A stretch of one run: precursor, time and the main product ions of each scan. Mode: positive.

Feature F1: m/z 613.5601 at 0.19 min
main peaks: [313.2170,314.2732,339.2332,340.3050,355.0066,355.9156,357.0620,358.1166,578.5739,595.5991,596.1741]
other peaks: [223.2730,282.0846,284.0068,341.0419,342.3284,372.0160,452.3215]

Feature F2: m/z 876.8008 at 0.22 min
main peaks: [577.4171,603.5479,859.3641]
other peaks: [576.6793,578.5852,579.4753,602.4966,636.7697,860.1347]

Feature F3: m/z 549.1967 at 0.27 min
main peaks: [237.2378,249.0017,351.2854,365.1313,377.0895,381.0041,396.8603,412.9564,428.9122,430.9266,480.3181,480.8699,488.8103,490.9841,502.8273,512.8054,516.7704,530.9396]

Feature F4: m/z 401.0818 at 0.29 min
main peaks: [248.8632,264.8865,316.8192,332.7806]
other peaks: [233.1195,250.9769,355.0115,365.1386,383.2331,384.0345]

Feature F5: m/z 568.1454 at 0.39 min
main peaks: [283.7766,285.2710,318.0491,427.9926,437.3768,485.3578,486.2296,487.3156,504.0009,505.2381,532.2184,533.0435,535.4633,536.3226,549.3359,550.2675,551.1979,551.7515]

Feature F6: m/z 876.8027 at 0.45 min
main peaks: [577.3863,603.5038,859.6554]
other peaks: [575.3114,578.5988,601.3998,602.6862,872.5083]

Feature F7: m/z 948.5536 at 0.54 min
main peaks: [318.2407,754.3070,772.2950,786.3795,804.2794,916.3419,930.3232]
other peaks: [359.2288,373.1967,407.2543,457.0866,898.1910,898.7180]

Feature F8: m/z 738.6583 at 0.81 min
main peaks: [439.3107,465.3331,577.3923,721.4635]
other peaks: [440.4047,464.3838,467.4191,493.4348,549.4637,576.5782]

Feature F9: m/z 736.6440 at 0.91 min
main peaks: [437.2512,439.2894,463.2892,465.3982,575.4084,719.5405]
other peaks: [263.3094,491.5526,577.5169,603.5070,701.4537]

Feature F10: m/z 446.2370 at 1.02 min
main peaks: [387.1380,429.3884,430.0840]
other peaks: [342.1037,428.3435]

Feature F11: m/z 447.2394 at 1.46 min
main peaks: [388.1089,429.1771,430.8600]
other peaks: [231.9560,300.9602,307.0863,342.9226,373.4050,378.8172,386.7428,388.8628,412.2734,431.3827]

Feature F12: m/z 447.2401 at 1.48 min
main peaks: [388.1163,429.2292,430.9873]
other peaks: [219.0887,222.8664,282.0812,307.2199,320.0000,342.0518,375.2335,384.4071,389.0349,400.8077,402.2725,411.0386,430.1029]

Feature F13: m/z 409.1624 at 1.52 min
main peaks: [192.9898,289.1183,363.0477,391.3320,392.1879]
other peaks: [145.1334,196.0000,236.1309,261.2244,279.2173,293.0528,345.1396,349.3187,349.9980,355.8182,365.8182,374.4128,400.6865]

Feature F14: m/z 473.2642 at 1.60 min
main peaks: [235.0439,321.0446,322.9218,343.9471,396.6843,408.9674,414.9911,426.4959,427.2253,428.1377,437.2271,438.3515,455.1849]
other peaks: [240.1818,331.1818,367.0909,391.0000,399.2727]

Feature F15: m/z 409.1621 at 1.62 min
main peaks: [289.2200,311.6860,339.3186,340.7299,349.0306,351.1335,374.1703,391.1785,392.3973]
other peaks: [170.0416,184.9091,194.8182,255.2727,305.3636,319.3184,326.8182,379.2727,391.8651]

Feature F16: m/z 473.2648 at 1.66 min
main peaks: [337.3217,355.2312,356.8609,391.9489,427.0739,427.9844,435.0414,436.8670,438.4093,441.0740,454.5451,455.1370]
other peaks: [121.9530,321.1818,322.0000,323.0000,336.8182,405.0000]

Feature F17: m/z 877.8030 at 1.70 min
main peaks: [577.5311,578.6171,603.6144,604.6183,860.8311]
other peaks: [576.4962,579.4545,580.6364,606.3636,819.6857]

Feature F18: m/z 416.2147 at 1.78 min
main peaks: [119.1229,120.1303,295.9711]
other peaks: [127.0978,128.1582,133.0295,134.1643,277.0234,278.0710,280.1842,295.0765,370.1725,370.9816]

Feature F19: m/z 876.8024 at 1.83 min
main peaks: [577.3949,603.4961,859.6481]
other peaks: [573.6789,575.2665,601.6772,724.7736,841.6919]

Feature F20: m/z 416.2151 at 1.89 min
main peaks: [119.1251,120.1143,296.0228]
other peaks: [127.0148,151.1355,276.9850,278.0218,280.1497,295.0193,370.9705]

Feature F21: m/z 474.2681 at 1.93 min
main peaks: [227.2339,288.9481,309.1440,313.0665,322.7811,387.1779,405.9189,413.2806,415.4431,427.8385,428.8376,431.1538,439.0496,456.4241,457.1894]
other peaks: [297.3130,337.0534,406.9551]

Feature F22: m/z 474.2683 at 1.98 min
main peaks: [285.9346,343.9975,415.0680,427.9529,429.1267,431.2940,439.2961,456.4386,457.2076]
other peaks: [201.0426,261.1367,291.2221,315.0526,320.6871,405.7820,411.2307,413.4156,432.9562]

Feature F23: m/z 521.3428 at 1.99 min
main peaks: [184.0557,185.0730,503.2484]

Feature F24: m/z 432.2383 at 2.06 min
main peaks: [387.0416,415.0988]
other peaks: [344.0614,369.0645,397.3221]

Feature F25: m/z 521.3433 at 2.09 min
main peaks: [184.0763,185.0198,503.2863]
other peaks: [125.0203,502.3140]

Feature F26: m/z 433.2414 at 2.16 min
main peaks: [388.1615,415.8817,416.4145]
other peaks: [296.9499,343.0490,345.0295,364.7225,373.1030,398.1830,414.3896]

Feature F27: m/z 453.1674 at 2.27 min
main peaks: [141.0918,312.2468,313.1666,395.3883,406.8629,434.2620,435.2288,436.1304]
other peaks: [123.0920,210.2108,243.1848,295.2267,302.9134,379.7789,384.7775,405.2857,418.2306,424.7709]

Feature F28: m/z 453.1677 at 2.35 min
main peaks: [210.1767,226.1590,244.0478,395.2960,434.3848,435.2909]
other peaks: [141.1812,227.2269,234.0886,287.2290,312.1688,327.1364,341.4158,357.0438,384.8241,406.9241,421.0499]

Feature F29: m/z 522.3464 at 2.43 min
main peaks: [184.0587,185.0197,186.0317,504.3047]
other peaks: [461.1231,502.4089,503.3574]

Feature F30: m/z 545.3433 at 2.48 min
main peaks: [184.0544,185.0387,526.2574,527.2589]

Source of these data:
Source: Mus musculus
MS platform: LTQ-FT Thermo Scientific
Study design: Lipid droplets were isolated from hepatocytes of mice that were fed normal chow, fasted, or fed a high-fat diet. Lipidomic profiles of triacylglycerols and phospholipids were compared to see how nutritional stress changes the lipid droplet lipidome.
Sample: treatment: fasted, normal chow diet; material: hepatocyte lipid droplets; genotype: wild type; method: phospholipid positive mode LC-MS, FT-ICR
Study: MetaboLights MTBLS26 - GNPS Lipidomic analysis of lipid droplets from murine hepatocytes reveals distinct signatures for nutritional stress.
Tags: murine
